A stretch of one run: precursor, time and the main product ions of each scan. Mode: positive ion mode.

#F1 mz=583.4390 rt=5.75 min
581.3635 (100), 399.2253 (27), 347.1655 (24), 484.3200 (22), 241.1423 (20), 513.2777 (20), 319.1781 (18), 565.3609 (18), 317.2024 (18), 424.7077 (18), 243.2056 (17), 233.0644 (16), 441.5380 (16), 159.0990 (16)

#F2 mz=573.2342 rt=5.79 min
385.2345 (100), 291.1925 (80), 149.0585 (59), 171.1047 (48), 105.0363 (48), 135.0822 (48), 571.3618 (48), 107.0828 (47), 307.1900 (47), 135.1189 (47), 259.1672 (44), 571.3685 (39), 429.2722 (37), 503.3443 (36)

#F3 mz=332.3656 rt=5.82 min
240.2684 (100), 91.0535 (32), 241.2749 (16), 189.1668 (8), 92.0593 (7), 145.0854 (7), 170.1948 (6), 207.1615 (6), 133.0603 (6), 145.0663 (6), 312.1978 (6), 145.1063 (6), 232.1371 (6), 211.0925 (6)

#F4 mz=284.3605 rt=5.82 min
107.9206 (100), 226.2518 (97), 147.0899 (93), 120.0931 (91), 169.1251 (88), 105.0680 (83), 140.9878 (83), 264.1821 (79), 152.0804 (78), 131.0836 (72), 227.2609 (71), 162.1338 (67), 66.0335 (65), 96.0882 (64)

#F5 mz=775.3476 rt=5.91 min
365.1355 (100), 366.1412 (25), 435.2766 (14), 367.1375 (10), 184.0723 (5), 437.2944 (4), 243.0980 (4), 291.1965 (4), 395.2666 (4), 436.2877 (4), 771.4404 (4), 125.1018 (3), 435.1927 (3), 95.0868 (3)

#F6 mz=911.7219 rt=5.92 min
365.1356 (100), 571.2886 (60), 567.3647 (49), 343.1526 (46), 908.5931 (46), 539.3165 (42), 569.3071 (41), 111.0288 (41), 301.1070 (41), 245.1700 (37), 909.5784 (37), 754.4651 (37), 295.2218 (36), 66.9886 (36)

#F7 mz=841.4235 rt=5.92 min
365.1373 (100), 839.4505 (25), 366.1393 (24), 373.2050 (22), 837.5496 (22), 495.3316 (21), 808.5014 (20), 123.1169 (19), 149.8373 (18), 194.1161 (18), 211.1212 (18), 284.3359 (18), 501.3185 (18), 498.2960 (17)

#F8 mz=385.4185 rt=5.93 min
324.3249 (100), 325.3276 (18), 385.4204 (6), 227.1824 (5), 95.0825 (5), 300.3480 (5), 105.0761 (5), 107.0854 (4), 201.0476 (4), 203.0970 (4), 214.2588 (4), 252.1781 (4), 131.0833 (4), 122.1544 (4)

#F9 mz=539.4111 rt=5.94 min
537.3387 (100), 109.1011 (42), 211.1015 (41), 243.1563 (31), 131.0829 (30), 105.0685 (28), 193.1612 (28), 163.0817 (27), 205.0542 (27), 193.0802 (26), 331.2232 (26), 120.0827 (26), 144.1763 (26), 266.1146 (26)

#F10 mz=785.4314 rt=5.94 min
443.2027 (100), 783.4814 (17), 365.1333 (16), 444.2057 (15), 303.1563 (14), 443.2703 (13), 782.5226 (13), 227.1277 (12), 184.0733 (12), 783.4147 (12), 489.2885 (11), 595.3007 (11), 487.2497 (10), 601.4009 (10)

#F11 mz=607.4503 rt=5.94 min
365.1340 (100), 267.1567 (51), 366.1387 (45), 605.4158 (39), 367.1446 (35), 590.4038 (24), 173.0940 (16), 317.2300 (15), 263.1289 (15), 268.1614 (15), 147.1137 (14), 589.3776 (14), 337.1101 (13), 307.2224 (13)

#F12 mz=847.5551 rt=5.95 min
591.2217 (100), 429.1707 (88), 659.3552 (64), 497.3091 (52), 347.0948 (49), 845.4672 (46), 685.4097 (35), 405.1352 (30), 523.3365 (25), 592.2228 (25), 365.1099 (25), 430.1726 (24), 845.5182 (24), 660.3613 (23)

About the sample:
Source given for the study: LapTop
Instrument: maXis
Study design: 47 runs from 96-well plate positions, measured on a maXis instrument.
Project: LapTop v2
MassIVE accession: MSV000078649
